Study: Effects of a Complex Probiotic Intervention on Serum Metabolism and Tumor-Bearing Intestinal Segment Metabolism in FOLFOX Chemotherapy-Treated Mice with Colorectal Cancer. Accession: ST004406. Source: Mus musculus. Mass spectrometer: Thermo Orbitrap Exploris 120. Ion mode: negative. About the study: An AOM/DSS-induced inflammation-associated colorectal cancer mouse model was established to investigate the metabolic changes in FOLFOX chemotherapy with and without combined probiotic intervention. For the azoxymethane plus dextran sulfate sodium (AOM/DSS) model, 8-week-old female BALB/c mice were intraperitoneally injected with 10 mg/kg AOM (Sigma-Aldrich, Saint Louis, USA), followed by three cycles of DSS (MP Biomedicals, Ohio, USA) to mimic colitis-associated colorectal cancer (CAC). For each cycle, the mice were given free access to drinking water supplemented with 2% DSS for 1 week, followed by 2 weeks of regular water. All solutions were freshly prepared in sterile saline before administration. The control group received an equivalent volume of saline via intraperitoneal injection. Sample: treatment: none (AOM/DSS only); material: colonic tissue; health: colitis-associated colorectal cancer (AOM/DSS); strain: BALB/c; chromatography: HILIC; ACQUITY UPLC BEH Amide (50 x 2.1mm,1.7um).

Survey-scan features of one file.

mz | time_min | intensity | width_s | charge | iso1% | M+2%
94.980 | 0.17 | 3.4e6 | 7 | - | - | -
141.016 | 0.19 | 4.7e6 | 7 | - | - | -
155.001 | 0.19 | 2.5e6 | 7 | - | - | -
98.949 | 0.21 | 2.9e7 | 2 | - | - | -
226.994 | 0.21 | 1.7e7 | 3 | 1 | 8 | -
100.946 | 0.21 | 9.3e6 | 2 | - | - | -
489.275 | 0.21 | 7.1e6 | 2 | 1 | 30 | -
666.057 | 0.21 | 2.7e6 | 3 | 1 | 50 | 14
465.302 | 0.22 | 3.2e8 | 2 | 1 | 30 | 3
172.991 | 0.22 | 1.1e8 | 3 | 1 | 7 | 4
187.006 | 0.22 | 5.9e7 | 3 | 1 | 8 | 4
265.147 | 0.22 | 5.6e7 | 2 | 1 | 13 | 4
463.286 | 0.22 | 4.9e7 | 2 | 1 | 31 | -
293.178 | 0.22 | 4.4e7 | 3 | 1 | 15 | -
201.022 | 0.22 | 3.1e7 | 5 | 1 | 8 | 4
188.985 | 0.22 | 2.0e7 | 3 | - | - | -
309.173 | 0.22 | 1.2e7 | 3 | 1 | 14 | -
203.001 | 0.22 | 8.3e6 | 5 | - | - | -
477.302 | 0.22 | 4.9e6 | 2 | - | - | -
479.317 | 0.22 | 4.7e6 | 2 | - | - | -
337.204 | 0.22 | 4.3e6 | 3 | - | - | -
493.334 | 0.22 | 3.2e6 | 2 | - | - | -
377.068 | 0.22 | 3.2e6 | 3 | - | - | -
259.082 | 0.22 | 3.1e6 | 2 | - | - | -
321.209 | 0.22 | 3.0e6 | 2 | - | - | -
473.281 | 0.22 | 3.0e6 | 3 | - | - | -
117.020 | 0.22 | 2.7e6 | 4 | - | - | -
547.305 | 0.22 | 2.5e6 | 2 | - | - | -
549.250 | 0.22 | 2.4e6 | 4 | 1 | 32 | -
325.183 | 0.23 | 1.2e8 | 3 | 1 | 20 | 4
311.167 | 0.23 | 1.2e8 | 3 | 1 | 18 | 4
339.198 | 0.23 | 8.1e7 | 3 | 1 | 20 | 4
187.041 | 0.23 | 2.2e7 | 2 | - | - | -
321.042 | 0.23 | 1.5e7 | 3 | 1 | 17 | -
153.019 | 0.23 | 9.5e6 | 3 | - | - | -
481.297 | 0.23 | 8.4e6 | 3 | - | - | -
213.149 | 0.23 | 6.4e6 | 3 | - | - | -
353.199 | 0.23 | 6.2e6 | 3 | - | - | -
186.045 | 0.23 | 5.5e6 | 2 | - | - | -
479.282 | 0.23 | 5.1e6 | 3 | - | - | -
519.276 | 0.23 | 3.8e6 | 2 | - | - | -
257.138 | 0.23 | 3.6e6 | 5 | - | - | -
507.313 | 0.23 | 2.8e6 | 3 | - | - | -
353.032 | 0.23 | 2.8e6 | 5 | - | - | -
397.225 | 0.23 | 2.7e6 | 3 | - | - | -
393.063 | 0.23 | 2.4e6 | 4 | - | - | -
297.152 | 0.24 | 3.5e7 | 3 | 1 | 17 | -
521.292 | 0.24 | 1.7e7 | 4 | 1 | 32 | -
221.084 | 0.24 | 6.0e6 | 4 | - | - | -
245.048 | 0.24 | 5.3e6 | 4 | - | - | -
126.904 | 0.24 | 3.4e6 | 3 | - | - | -
119.976 | 0.25 | 3.8e7 | 2 | - | - | -
212.001 | 0.25 | 3.3e7 | 3 | 1 | 8 | 5
535.271 | 0.25 | 2.7e7 | 3 | 1 | 35 | -
112.985 | 0.25 | 2.1e7 | 3 | - | - | -
239.059 | 0.25 | 1.0e7 | 3 | - | - | -
574.449 | 0.25 | 9.3e6 | 3 | 1 | 37 | -
301.128 | 0.25 | 8.6e6 | 3 | 2 | 31 | -
223.027 | 0.25 | 8.2e6 | 3 | - | - | -
303.052 | 0.25 | 7.1e6 | 3 | - | - | -
313.077 | 0.25 | 7.0e6 | 2 | - | - | -
233.011 | 0.25 | 6.9e6 | 4 | 1 | 11 | -
165.040 | 0.25 | 5.8e6 | 2 | - | - | -
588.464 | 0.25 | 4.0e6 | 2 | - | - | -
307.110 | 0.25 | 3.7e6 | 3 | - | - | -
285.221 | 0.27 | 1.6e7 | 3 | - | - | -
602.445 | 0.27 | 9.8e6 | 3 | - | - | -
211.133 | 0.27 | 6.8e6 | 2 | - | - | -
309.221 | 0.27 | 6.2e6 | 3 | - | - | -
616.459 | 0.27 | 4.7e6 | 3 | 1 | 42 | -
196.010 | 0.27 | 3.6e6 | 2 | - | - | -
409.058 | 0.27 | 3.3e6 | 3 | - | - | -
217.017 | 0.27 | 3.2e6 | 3 | - | - | -
249.006 | 0.27 | 2.5e6 | 3 | - | - | -
841.499 | 0.28 | 1.1e8 | 2 | - | - | -
181.991 | 0.28 | 9.4e7 | 3 | - | - | -
537.287 | 0.28 | 8.6e7 | 3 | 1 | 32 | -
843.513 | 0.28 | 7.0e7 | 2 | - | - | -
239.128 | 0.28 | 4.1e7 | 2 | - | - | -
389.289 | 0.28 | 2.9e7 | 3 | 1 | 25 | -
539.303 | 0.28 | 2.5e7 | 3 | 1 | 29 | -
523.308 | 0.28 | 2.3e7 | 2 | 1 | 27 | -
551.266 | 0.28 | 2.0e7 | 3 | 1 | 29 | -
300.120 | 0.28 | 1.9e7 | 3 | 2 | 31 | -
195.138 | 0.28 | 1.5e7 | 2 | - | - | -
387.273 | 0.28 | 1.5e7 | 2 | - | - | -
254.012 | 0.28 | 1.4e7 | 2 | 1 | 12 | -
315.107 | 0.28 | 1.0e7 | 3 | 2 | 38 | -
401.199 | 0.28 | 9.5e6 | 3 | - | - | -
551.302 | 0.28 | 9.3e6 | 2 | 1 | 27 | -
427.141 | 0.28 | 6.7e6 | 2 | - | - | -
158.060 | 0.28 | 5.8e6 | 3 | - | - | -
399.183 | 0.28 | 5.2e6 | 3 | 1 | 12 | -
413.199 | 0.28 | 5.1e6 | 2 | - | - | -
411.273 | 0.28 | 4.5e6 | 3 | - | - | -
218.996 | 0.28 | 3.6e6 | 3 | - | - | -
499.307 | 0.28 | 3.5e6 | 2 | - | - | -
417.321 | 0.28 | 3.4e6 | 3 | - | - | -
565.282 | 0.28 | 3.4e6 | 2 | - | - | -
802.565 | 0.28 | 3.1e6 | 3 | - | - | -
